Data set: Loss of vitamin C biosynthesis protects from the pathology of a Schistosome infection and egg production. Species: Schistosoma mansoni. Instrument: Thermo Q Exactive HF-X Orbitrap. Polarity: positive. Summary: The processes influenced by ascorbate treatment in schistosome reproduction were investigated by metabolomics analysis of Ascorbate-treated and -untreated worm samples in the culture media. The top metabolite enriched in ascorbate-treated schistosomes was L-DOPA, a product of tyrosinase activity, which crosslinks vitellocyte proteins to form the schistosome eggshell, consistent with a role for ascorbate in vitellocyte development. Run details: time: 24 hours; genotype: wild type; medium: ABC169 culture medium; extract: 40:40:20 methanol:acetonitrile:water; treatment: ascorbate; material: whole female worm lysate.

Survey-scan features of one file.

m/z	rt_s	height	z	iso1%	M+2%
354.248	67	5.0e6	-	-	-
209.153	67	4.9e6	-	-	-
600.466	67	4.9e6	1	34	-
127.111	67	4.7e6	-	-	-
376.259	67	4.4e6	-	-	-
268.263	67	4.4e6	-	-	-
121.101	67	4.1e6	-	-	-
444.222	67	3.9e6	-	-	-
554.440	67	3.8e6	1	43	-
440.357	67	3.7e6	-	-	-
137.096	67	3.7e6	-	-	-
496.419	67	3.6e6	1	41	-
644.492	67	3.3e6	1	48	-
357.214	67	3.3e6	-	-	-
396.331	67	3.2e6	-	-	-
99.080	67	3.2e6	-	-	-
352.305	67	3.2e6	-	-	-
226.216	67	3.0e6	-	-	-
452.393	67	2.9e6	-	-	-
488.248	67	2.9e6	-	-	-
308.279	67	2.9e6	-	-	-
584.471	67	2.9e6	-	-	-
713.420	67	2.8e6	1	38	-
288.180	67	2.6e6	-	-	-
316.212	68	7.2e8	1	13	1
806.568	68	6.1e7	1	44	-
330.227	68	4.5e7	1	17	-
254.174	68	3.8e7	1	13	-
832.583	68	1.5e7	1	59	-
300.180	68	1.4e7	-	-	-
424.319	68	1.4e7	1	42	-
858.599	68	8.9e6	1	55	-
830.566	68	8.6e6	1	43	-
599.389	68	7.5e6	1	31	-
243.182	68	7.4e6	-	-	-
424.362	68	6.2e6	1	19	-
283.117	68	6.0e6	-	-	-
330.190	68	5.9e6	-	-	-
796.583	68	5.8e6	-	-	-
341.149	68	4.9e6	-	-	-
367.164	68	4.7e6	-	-	-
540.445	68	4.7e6	-	-	-
813.615	68	4.4e6	-	-	-
363.309	68	4.1e6	-	-	-
856.583	68	4.0e6	1	49	-
374.216	68	3.9e6	-	-	-
335.278	68	3.9e6	-	-	-
84.081	68	3.8e6	-	-	-
585.336	68	3.3e6	-	-	-
291.252	68	2.8e6	-	-	-
628.497	68	2.7e6	1	48	-
593.440	68	2.6e6	-	-	-
808.583	69	7.8e7	1	50	-
834.599	69	3.6e7	-	-	-
780.552	69	1.6e7	1	46	-
416.226	69	1.2e7	1	25	-
184.169	69	8.7e6	-	-	-
485.357	69	6.2e6	-	-	-
804.551	69	5.4e6	1	61	-
284.206	69	4.6e6	-	-	-
380.336	69	3.9e6	-	-	-
863.633	69	3.8e6	-	-	-
794.566	69	3.1e6	1	58	-
181.122	69	2.9e6	-	-	-
820.525	69	2.8e6	-	-	-
756.552	69	2.7e6	1	64	-
207.158	70	4.5e6	-	-	-
223.153	70	3.6e6	-	-	-
141.091	70	2.9e6	-	-	-
109.064	70	2.6e6	-	-	-
240.180	72	2.4e7	1	7	-
102.091	72	8.5e6	-	-	-
316.220	72	7.5e6	-	-	-
316.320	72	6.8e6	1	22	-
754.536	72	3.2e6	1	56	-
794.604	72	3.2e6	1	60	-
210.112	72	2.9e6	-	-	-
707.540	72	2.9e6	-	-	-
782.568	73	2.6e8	1	42	9
810.599	73	1.1e8	1	46	13
760.583	73	8.5e7	1	44	11
786.599	73	3.6e7	1	49	-
758.568	73	2.9e7	1	45	-
836.614	73	2.7e7	1	53	-
835.602	73	1.7e7	-	-	-
838.629	73	1.3e7	1	50	16
734.567	73	8.6e6	1	45	-
860.614	73	7.9e6	1	51	-
746.604	73	7.7e6	1	40	-
862.629	73	7.1e6	-	-	-
744.588	73	6.0e6	-	-	-
86.950	73	5.5e6	-	-	-
768.552	73	5.4e6	1	51	-
746.568	73	5.2e6	1	60	-
768.588	73	5.2e6	1	55	-
772.620	73	4.3e6	1	62	-
132.101	73	3.7e6	-	-	-
770.604	73	3.5e6	1	58	-
376.232	73	3.5e6	-	-	-
797.587	73	3.4e6	-	-	-
